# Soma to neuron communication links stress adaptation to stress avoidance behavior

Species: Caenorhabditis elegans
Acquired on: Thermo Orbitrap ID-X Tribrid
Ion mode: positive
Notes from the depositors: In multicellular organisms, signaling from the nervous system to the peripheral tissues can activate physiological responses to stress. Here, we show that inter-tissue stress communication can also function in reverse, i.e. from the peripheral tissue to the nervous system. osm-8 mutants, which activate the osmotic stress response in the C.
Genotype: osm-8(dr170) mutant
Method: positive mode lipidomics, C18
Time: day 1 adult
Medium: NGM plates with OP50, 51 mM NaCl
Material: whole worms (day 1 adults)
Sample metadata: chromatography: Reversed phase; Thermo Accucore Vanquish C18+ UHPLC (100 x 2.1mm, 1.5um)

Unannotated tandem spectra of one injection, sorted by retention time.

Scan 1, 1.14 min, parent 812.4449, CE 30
398.2417 100
184.0742 12
399.2452 6

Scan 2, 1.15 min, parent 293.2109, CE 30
149.0238 100
293.2086 92
109.8517 79
123.0802 78
179.8354 70

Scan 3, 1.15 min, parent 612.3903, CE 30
198.1859 100
612.3903 77
107.4001 31
80.0370 29

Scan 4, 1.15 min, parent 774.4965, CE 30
184.0733 100
399.2454 38
398.2413 32
774.5078 16
263.2791 15

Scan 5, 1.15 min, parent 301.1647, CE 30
115.0390 100
113.0956 83
149.1178 60
269.8093 56

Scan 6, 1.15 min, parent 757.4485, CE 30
757.4484 100
260.1496 69
216.1236 54
298.2010 34
543.3253 33
184.0747 32
123.1168 25
437.1959 15
165.1706 14
318.9805 12
132.8353 12

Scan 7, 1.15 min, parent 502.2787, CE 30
88.1120 100

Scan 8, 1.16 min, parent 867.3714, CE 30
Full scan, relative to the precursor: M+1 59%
453.1671 100
437.1940 23
184.0734 12
454.1708 7

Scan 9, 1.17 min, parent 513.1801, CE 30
513.1795 100
100.1119 83
453.1605 81
259.0639 73
185.0128 70
102.0917 63
471.1758 55
124.9912 42
504.7573 34
216.1235 32
200.0814 30
233.0481 30
123.1177 29
306.8755 28

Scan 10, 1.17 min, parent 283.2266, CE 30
115.0750 100
83.0487 88
135.1167 60
183.1377 59
109.1013 56
136.0850 50
265.2174 47
137.1317 42
123.1161 40
152.9855 37
131.1481 37
75.0178 34

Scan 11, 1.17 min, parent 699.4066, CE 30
699.4051 100
184.0735 97
216.1228 54
437.1913 44
284.1858 37
119.0857 26
102.0918 25
599.3053 25
189.1168 25
350.1051 24
108.0784 22
598.3074 21

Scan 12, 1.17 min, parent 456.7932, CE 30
246.1338 100
334.7282 99
456.7921 67
119.0853 67
123.1168 58
406.7506 53
88.1122 44
335.2294 40
158.2079 35
317.9374 32

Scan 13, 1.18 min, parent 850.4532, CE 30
437.1933 100

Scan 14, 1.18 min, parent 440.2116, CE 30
327.1345 100
101.9692 97
140.0116 93

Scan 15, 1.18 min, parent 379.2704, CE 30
379.2674 100
57.6558 48
344.5410 48
96.9369 45
288.3211 45
172.7459 45
178.7697 44
109.8214 42

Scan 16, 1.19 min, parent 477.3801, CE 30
102.1276 100
119.0858 49
120.0888 26
425.1941 17
353.7195 17

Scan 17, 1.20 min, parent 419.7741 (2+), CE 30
312.7150 100
123.1171 78
419.7777 71
216.1237 62
202.1075 54
376.2604 39
120.0890 36
313.2168 30
99.0435 29

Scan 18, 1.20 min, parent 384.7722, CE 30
88.1120 100
123.1168 52
97.0641 52
109.0649 51
109.1008 48
384.7739 37
269.0607 34

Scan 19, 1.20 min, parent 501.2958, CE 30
88.1119 100
87.0915 17

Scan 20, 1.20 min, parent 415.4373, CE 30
119.0854 100
120.0887 6

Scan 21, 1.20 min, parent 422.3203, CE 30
153.7074 100
307.3953 92
54.8009 90
111.9108 89
76.4756 87
116.8658 84
83.3183 80
94.5709 74

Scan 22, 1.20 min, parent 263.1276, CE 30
263.1295 100
113.0598 90
51.8652 79
84.8431 76
149.6454 76
113.7198 72

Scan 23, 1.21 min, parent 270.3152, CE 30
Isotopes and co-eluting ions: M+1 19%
270.3154 100
158.1902 1

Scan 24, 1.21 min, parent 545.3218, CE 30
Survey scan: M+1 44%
131.1177 100

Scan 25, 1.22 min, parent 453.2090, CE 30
283.1151 100
381.1888 68
73.9333 27

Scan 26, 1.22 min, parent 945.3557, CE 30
184.0738 100
471.1335 67
599.6519 34
531.1496 33
141.1615 33
876.9111 32
420.2168 30

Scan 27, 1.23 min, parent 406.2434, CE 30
306.1696 100
149.0238 53
184.1697 43
58.9375 27

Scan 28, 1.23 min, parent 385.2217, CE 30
102.0909 100
184.1700 77
119.0853 67
88.1119 62
109.0641 54
208.1929 53
118.0465 53
168.9633 49
95.0028 48

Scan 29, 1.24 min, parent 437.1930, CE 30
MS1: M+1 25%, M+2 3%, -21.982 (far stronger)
437.1931 100
303.1204 1

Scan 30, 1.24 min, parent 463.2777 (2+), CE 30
119.0854 100
120.0887 74
216.1233 28
356.7415 26
121.0924 25
413.7570 24
123.1169 20
135.0807 18
136.0840 17
357.2457 15
102.0909 14
156.5301 11
912.1304 11

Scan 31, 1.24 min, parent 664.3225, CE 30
184.0735 100
81.0697 61
495.2661 54

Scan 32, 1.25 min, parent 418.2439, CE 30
119.0853 100
120.0886 95
121.0919 25

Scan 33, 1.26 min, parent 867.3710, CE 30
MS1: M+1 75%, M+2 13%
453.1668 100
437.1928 18
184.0738 15
454.1692 5

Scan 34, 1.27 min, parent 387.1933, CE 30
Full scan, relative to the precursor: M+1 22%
332.1341 100
331.1273 32
184.1700 30
88.1120 27
175.0153 16
276.0717 8

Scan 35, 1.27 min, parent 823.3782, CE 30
437.1931 100
184.0737 18
438.1985 9
577.9155 5
234.8191 4
88.9470 4

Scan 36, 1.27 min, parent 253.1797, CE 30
253.1818 100
197.1659 74
149.1330 69
178.8646 67
107.0867 65
123.0811 65
86.0773 57
207.2521 57
183.9134 57
130.8296 52

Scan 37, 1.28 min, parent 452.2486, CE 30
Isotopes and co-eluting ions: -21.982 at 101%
73.2299 100
81.2372 97
408.7908 96
67.9970 94
192.1084 88
75.3953 84

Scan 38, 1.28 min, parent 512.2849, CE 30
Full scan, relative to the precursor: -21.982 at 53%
88.1120 100
298.9736 76
133.0864 68
375.2439 60
173.1380 55

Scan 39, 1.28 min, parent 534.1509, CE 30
118.1228 100
119.0855 55
184.0740 50
119.1260 46
203.0042 39
248.9742 29

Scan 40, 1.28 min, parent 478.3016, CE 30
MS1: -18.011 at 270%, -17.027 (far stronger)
336.0544 100
119.0856 87
66.0980 82
165.2069 82
249.0209 79
71.9055 79
123.0797 73

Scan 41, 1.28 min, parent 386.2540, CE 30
331.1304 100
175.0147 17
231.0789 11
88.1119 11
275.0682 10

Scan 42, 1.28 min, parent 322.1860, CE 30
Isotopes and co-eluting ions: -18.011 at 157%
239.3056 100
69.0332 90
137.3645 82

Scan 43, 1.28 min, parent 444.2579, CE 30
88.1120 100
123.1161 62
99.9649 59
99.1299 55
123.0791 55

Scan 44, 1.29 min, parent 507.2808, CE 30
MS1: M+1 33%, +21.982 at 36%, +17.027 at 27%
236.1033 100
293.1590 71
123.1168 39
339.2898 15

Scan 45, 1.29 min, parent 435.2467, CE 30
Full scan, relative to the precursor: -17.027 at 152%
119.0854 100
120.0889 48
135.0803 27
88.1120 23

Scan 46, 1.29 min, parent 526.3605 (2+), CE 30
526.3607 100
868.5515 43
869.5512 22
375.7662 20
123.1166 16
202.1071 13
385.2671 11
334.7286 10
376.2692 9
284.1857 9
128.1066 8
467.3463 8
189.1484 7
585.3726 7

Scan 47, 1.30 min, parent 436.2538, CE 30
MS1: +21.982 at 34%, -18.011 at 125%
303.1208 100
52.7917 39
97.0647 39
54.8376 38
185.4234 38
392.4588 38
54.5907 37
109.6321 34

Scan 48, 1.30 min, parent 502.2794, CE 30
88.1119 100

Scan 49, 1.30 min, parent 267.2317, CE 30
169.0856 100
123.0808 90
109.8624 79
71.9032 73
158.1514 63

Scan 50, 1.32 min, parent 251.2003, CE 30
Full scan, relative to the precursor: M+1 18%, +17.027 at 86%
251.2035 100
123.0799 58
121.1014 57
108.9356 55
102.9762 45

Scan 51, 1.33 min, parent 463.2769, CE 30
119.0853 100
88.1123 66
105.8708 55
190.9337 49
402.7954 48
130.9309 47
411.9066 47
54.0023 45
60.0763 43
155.0141 41

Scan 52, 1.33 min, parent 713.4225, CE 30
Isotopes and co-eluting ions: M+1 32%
216.1228 100
713.4240 42
184.0733 35
298.2025 34
499.3020 16
123.1168 14
285.1816 8
698.7671 6
606.0291 6

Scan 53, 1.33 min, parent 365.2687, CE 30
70.0799 100
127.0600 96
347.2602 84
146.1444 81
113.0966 78

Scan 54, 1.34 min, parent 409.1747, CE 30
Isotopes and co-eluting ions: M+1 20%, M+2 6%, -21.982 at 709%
409.1739 100
66.0039 3
98.0790 3
63.8987 3
95.0863 3

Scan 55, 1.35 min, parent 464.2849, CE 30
216.1233 100
97.0645 68
306.6986 52
123.0795 51
74.9234 51
227.2683 50
298.9792 49
88.1122 49
123.1174 47
89.8849 45

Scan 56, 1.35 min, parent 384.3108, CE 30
384.3133 100
119.0854 72
88.1123 66
102.0909 30
62.9413 27
121.9714 24
60.0809 22

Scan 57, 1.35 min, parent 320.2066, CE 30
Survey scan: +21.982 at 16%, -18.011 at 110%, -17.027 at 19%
97.0647 100
113.0600 78
99.0433 77
115.0747 71
184.0723 65

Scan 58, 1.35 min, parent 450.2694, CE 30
88.1119 100
119.0850 60
97.0645 51
123.0802 50

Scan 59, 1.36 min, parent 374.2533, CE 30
88.1121 100
113.0602 63
74.0965 59
221.7944 57
316.0141 48
297.7775 48
87.0438 46
306.8380 45

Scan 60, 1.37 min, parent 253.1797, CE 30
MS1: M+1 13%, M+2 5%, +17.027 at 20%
111.0802 100
115.0759 99
123.1169 98
193.1223 96
121.1011 78
253.1810 75

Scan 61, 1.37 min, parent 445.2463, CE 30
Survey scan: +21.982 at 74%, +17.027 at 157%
59.0602 100
88.1116 25
119.0859 20
248.0186 16

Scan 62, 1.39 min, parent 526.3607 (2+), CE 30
526.3613 100
868.5554 38
189.1484 24
375.7666 18
869.5591 13
123.1171 12
184.1692 9
385.2710 9
202.1078 8
347.2049 8
585.3794 8
334.7279 8
567.3641 7
376.2701 6

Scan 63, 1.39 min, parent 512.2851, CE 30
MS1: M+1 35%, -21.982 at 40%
88.1120 100
94.5907 87
59.0843 84
58.5880 82
83.3645 82
140.3561 81
261.7998 76
55.2082 75
149.5708 74

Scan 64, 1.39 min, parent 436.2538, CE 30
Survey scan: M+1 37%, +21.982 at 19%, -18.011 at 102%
97.0644 100
172.7903 90
232.0088 90
67.9021 85
89.1008 81
101.9097 78
99.0447 77

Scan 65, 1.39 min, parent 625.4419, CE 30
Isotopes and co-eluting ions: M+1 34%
625.4414 100
298.2015 41
216.1230 28
139.0750 13
343.8615 13
185.8015 12
225.1493 12
578.1525 12
302.1890 11
137.9266 11

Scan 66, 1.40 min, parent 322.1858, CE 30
159.0800 100
123.0802 79
259.2052 68
52.9563 66
169.1246 61

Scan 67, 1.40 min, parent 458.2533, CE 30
119.0852 100
88.1121 20
120.0891 18
135.0808 13

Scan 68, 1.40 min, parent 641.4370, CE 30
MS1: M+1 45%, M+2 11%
641.4384 100
102.0911 74
258.1707 38
385.2711 18
340.2471 13
123.1161 12
216.1240 10
462.2665 8
632.9473 7

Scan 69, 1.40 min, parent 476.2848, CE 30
119.0849 100
247.7915 64
101.0601 60
88.1123 56
371.2958 56
97.0648 55
304.2663 55
157.9250 50
191.8979 50
53.9746 47

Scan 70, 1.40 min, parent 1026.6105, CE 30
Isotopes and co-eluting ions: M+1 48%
1026.6115 100
184.1700 44
216.1234 28
360.1656 27
298.2020 18
926.5335 15
123.1169 15
385.2702 13
202.1080 13
184.0747 13
499.3071 12
529.3090 11
643.3399 10

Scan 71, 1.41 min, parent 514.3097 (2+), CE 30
123.1167 100
514.3124 99
334.7283 98
360.1652 84
406.7486 76
216.1230 67
119.0852 52
284.6841 51
335.2314 51
585.3746 49
306.2008 43
159.0661 42
729.4128 40
184.1702 39

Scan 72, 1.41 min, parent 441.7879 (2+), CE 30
102.0911 100
441.7880 73
216.1227 66
334.7274 60
123.1167 45
699.4066 32
585.3745 29
335.2297 22
202.1071 22
234.1776 20
284.1844 16
485.2832 16
700.4144 10
586.3809 8

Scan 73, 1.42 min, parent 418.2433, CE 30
88.1118 100
120.0890 82
97.0646 79
119.0860 66
113.0594 66
60.0806 63
99.0441 61
241.2691 51
63.0628 51
414.0182 47

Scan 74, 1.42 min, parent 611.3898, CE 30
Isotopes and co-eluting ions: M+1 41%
611.3905 100
529.3133 41
202.1065 16
328.2092 15
457.7829 11

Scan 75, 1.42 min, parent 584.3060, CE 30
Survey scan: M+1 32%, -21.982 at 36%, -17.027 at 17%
169.1943 100
68.0238 93
92.0215 91
490.9178 86
140.0097 83
148.9901 83
224.0303 81

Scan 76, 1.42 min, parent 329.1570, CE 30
209.0949 100
137.0574 91
57.0612 71

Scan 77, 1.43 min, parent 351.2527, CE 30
102.0912 100
193.1379 92
109.0659 81
202.1065 75
289.3084 70
89.9574 68
186.9646 64

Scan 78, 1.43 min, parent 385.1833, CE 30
88.1122 100
97.0647 88
123.0414 78
311.1490 68
65.9088 62
255.1210 56

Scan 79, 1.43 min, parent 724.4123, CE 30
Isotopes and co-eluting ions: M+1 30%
184.0737 100
724.4150 58
298.2013 53
510.2887 45
530.3886 25
145.8718 23
166.1596 17

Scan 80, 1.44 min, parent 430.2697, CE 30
298.2018 100
133.1013 88
119.0856 79
88.1121 77
120.0890 54
155.0704 51
127.0751 41
216.1246 41
134.1048 39
128.0195 30
123.0796 28
166.1599 26

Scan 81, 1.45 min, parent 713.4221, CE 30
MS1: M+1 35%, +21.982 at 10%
216.1228 100
713.4212 49
184.0729 38
298.2011 30
499.3008 24
123.1171 16
166.1594 9
84.0808 8
285.1813 6
242.1375 5

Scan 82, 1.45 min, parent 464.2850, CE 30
88.1120 100
146.1174 80
123.1166 79
99.0439 78
216.1225 75
344.1586 63
160.8378 55

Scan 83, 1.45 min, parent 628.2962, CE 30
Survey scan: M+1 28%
225.1119 100
286.6526 16
144.1024 16

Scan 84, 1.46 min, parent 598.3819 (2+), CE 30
598.3826 100
447.7919 23
548.3430 19
406.7520 15
1008.1850 13
544.0164 13
251.0087 12

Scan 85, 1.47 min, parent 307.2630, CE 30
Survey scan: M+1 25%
307.2653 100
149.1322 69
139.1112 56
135.1173 46
110.8983 45
123.1170 44
137.1318 42
109.1008 42
167.1440 41
141.1299 36

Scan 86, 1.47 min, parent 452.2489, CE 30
163.1333 100
89.0592 95
90.7810 81
280.2652 76
151.4235 74
183.3256 73
161.2939 72
76.2528 71
65.6536 70
284.4865 69
182.3398 66

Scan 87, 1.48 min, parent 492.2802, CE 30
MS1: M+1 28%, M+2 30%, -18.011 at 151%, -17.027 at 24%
88.1121 100
184.0728 83
59.0602 54
97.0647 41
92.9548 39
123.0800 38
413.1635 38

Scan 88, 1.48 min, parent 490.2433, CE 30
119.0854 100
88.1118 20
120.0886 17
391.3177 9

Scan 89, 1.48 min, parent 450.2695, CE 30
88.1121 100
119.0856 92
97.0647 43
178.8035 36
60.0804 36
261.0377 35
277.3082 35

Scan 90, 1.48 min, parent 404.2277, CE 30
88.1122 100
97.0646 52
60.0807 39
61.9247 33
64.0060 32

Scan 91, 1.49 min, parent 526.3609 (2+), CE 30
526.3613 100
868.5518 28
375.7668 24
184.1693 15
476.3165 14
869.5572 13
123.1166 11
334.7272 11
376.2669 9
585.3757 8
202.1067 7
476.8187 7
284.1856 6
385.2681 4
